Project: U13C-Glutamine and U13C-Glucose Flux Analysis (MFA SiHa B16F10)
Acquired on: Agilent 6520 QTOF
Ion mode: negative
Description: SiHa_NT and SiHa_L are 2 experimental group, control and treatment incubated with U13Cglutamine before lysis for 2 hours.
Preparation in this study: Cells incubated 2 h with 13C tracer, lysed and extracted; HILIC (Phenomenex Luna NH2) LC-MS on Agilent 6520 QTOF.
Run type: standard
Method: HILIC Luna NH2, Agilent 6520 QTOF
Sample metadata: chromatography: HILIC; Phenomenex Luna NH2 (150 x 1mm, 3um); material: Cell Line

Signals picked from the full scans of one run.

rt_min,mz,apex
22.61,285.101,8.8e2
22.65,716.761,1.4e3
22.65,355.855,8.8e2
22.65,459.307,8.4e2
22.65,741.764,7.4e2
22.65,193.057,7.4e2
22.66,254.908,1.4e3
22.66,275.882,1.4e3
22.66,674.795,1.2e3
22.68,544.846,1.4e3
22.68,320.887,1.1e3
22.68,582.812,8.6e2
22.68,422.862,8.2e2
22.68,196.995,7.3e2
22.70,379.911,1.7e3
22.71,275.107,1.4e3
22.71,374.858,8.3e2
22.71,192.069,7.9e2
22.71,788.759,7.4e2
22.73,726.790,1.2e3
22.73,376.861,1.0e3
22.73,663.782,7.9e2
22.73,803.768,7.3e2
22.75,304.169,7.9e2
22.75,270.932,7.3e2
22.75,351.864,7.3e2
22.76,561.816,1.4e3
22.76,195.035,1.0e3
22.78,576.823,1.0e3
22.78,192.072,1.0e3
22.78,778.775,9.5e2
22.83,285.051,9.8e2
22.83,863.741,9.2e2
22.83,443.868,8.5e2
22.83,866.738,7.6e2
22.85,475.293,9.1e2
22.86,98.953,1.2e3
22.86,216.914,7.9e2
22.86,703.790,7.3e2
22.86,744.762,7.0e2
22.88,406.245,7.9e2
22.88,319.886,7.8e2
22.88,382.905,7.3e2
22.88,725.787,7.2e2
22.90,276.930,1.1e3
22.91,475.302,9.7e2
22.91,641.784,9.0e2
22.91,654.761,7.8e2
22.91,390.251,7.7e2
22.91,450.292,7.4e2
22.93,208.935,1.3e3
22.93,840.741,8.2e2
22.93,152.931,8.0e2
22.95,168.965,1.2e3
22.95,350.909,9.9e2
22.95,447.273,9.8e2
22.96,254.959,1.2e3
22.96,340.894,1.1e3
22.96,593.782,9.7e2
22.96,141.017,7.2e2
22.96,473.292,7.1e2
22.98,597.821,1.6e3
22.98,192.910,1.5e3
22.98,561.817,1.3e3
22.98,351.859,8.0e2
22.98,443.873,7.5e2
22.98,806.766,7.4e2
23.00,286.913,1.1e3
23.00,438.887,8.6e2
23.01,195.033,1.3e3
23.01,317.892,1.3e3
23.01,514.946,1.0e3
23.01,956.973,1.0e3
23.03,555.815,7.5e2
23.05,177.038,1.3e3
23.05,786.760,1.3e3
23.05,196.991,8.5e2
23.05,210.924,8.3e2
23.05,132.937,7.0e2
23.06,233.045,1.3e3
23.06,805.769,9.7e2
23.06,475.038,9.6e2
23.06,423.278,9.5e2
23.06,863.747,8.5e2
23.06,538.806,8.2e2
23.06,318.148,8.0e2
23.06,454.832,7.6e2
23.08,150.936,1.2e3
23.08,778.769,1.0e3
23.08,620.821,9.8e2
23.08,725.793,8.7e2
23.10,275.881,1.4e3
23.10,275.107,1.2e3
23.10,717.762,9.9e2
23.10,417.872,9.5e2
23.10,484.877,8.6e2
23.11,684.788,1.5e3
23.11,319.888,1.3e3
23.11,134.971,1.3e3
23.11,428.843,9.2e2
23.11,235.109,8.3e2
23.13,545.847,9.7e2
23.13,362.897,9.2e2
23.13,406.249,7.1e2
23.15,598.821,1.1e3
23.15,672.756,1.0e3
23.15,624.814,9.2e2
23.15,727.789,7.2e2
23.16,356.995,1.5e3
23.16,263.103,9.0e2
23.16,146.028,8.4e2
23.16,715.764,7.9e2
23.16,361.191,7.1e2
23.18,276.879,1.5e3
23.18,624.821,1.3e3
23.18,491.802,1.1e3
23.18,865.740,9.4e2
23.18,277.121,8.0e2
23.18,330.994,7.3e2
23.18,196.996,7.1e2
23.20,559.810,1.5e3
23.20,175.956,1.0e3
23.20,743.757,7.8e2
23.21,157.124,1.1e3
23.21,320.887,1.0e3
23.21,743.765,8.7e2
23.21,296.885,7.2e2
23.21,120.038,7.2e2
23.23,270.886,9.8e2
23.23,538.945,7.6e2
23.25,562.837,1.2e3
23.25,376.857,1.0e3
23.25,484.883,9.2e2
23.25,605.814,8.1e2
23.25,785.764,7.9e2
23.26,192.071,8.9e2
23.26,498.852,8.7e2
23.28,198.954,1.1e3
23.28,196.995,9.1e2
23.28,803.771,8.7e2
23.28,255.236,8.5e2
23.30,208.071,1.3e3
23.30,956.975,1.1e3
23.31,286.915,1.0e3
23.31,698.763,9.8e2
23.31,444.955,9.2e2
23.31,492.806,7.7e2
23.31,820.729,7.3e2
23.33,804.768,1.4e3
23.33,193.056,1.0e3
23.33,779.774,7.7e2
23.33,448.270,7.3e2
23.35,733.771,1.0e3
23.36,864.741,1.5e3
23.36,762.766,1.4e3
23.36,320.889,9.9e2
23.38,838.744,1.6e3
23.38,417.875,7.6e2
23.40,778.774,1.1e3
23.40,176.979,9.6e2
23.40,357.884,7.3e2
23.41,484.877,8.6e2
23.41,654.763,8.2e2
23.43,598.821,1.2e3
23.43,318.150,8.1e2
23.43,215.915,7.1e2
23.45,340.896,1.1e3
23.45,741.762,8.9e2
23.45,882.748,8.7e2
23.45,620.813,7.9e2
23.45,840.748,7.6e2
23.45,461.287,7.6e2
23.46,604.813,1.4e3
23.46,726.788,1.2e3
23.46,475.035,1.0e3
23.46,252.925,7.4e2
23.46,483.879,7.2e2
23.48,254.959,1.2e3
23.50,314.885,1.3e3
23.50,248.974,8.5e2
23.50,146.027,7.3e2
23.50,908.744,7.2e2
23.50,382.906,7.1e2
23.51,235.112,8.7e2
23.53,561.819,1.1e3
23.53,362.901,1.0e3
23.53,538.806,8.8e2
23.55,253.021,1.5e3
23.55,318.148,9.7e2
23.55,648.812,9.2e2
23.55,673.792,7.9e2
23.55,758.767,7.2e2
23.56,174.057,1.5e3
23.56,942.716,1.0e3
23.56,603.815,9.1e2
23.56,454.833,8.9e2
23.56,777.770,8.2e2
23.56,374.851,7.8e2
23.56,779.780,7.1e2
23.58,431.835,1.5e3
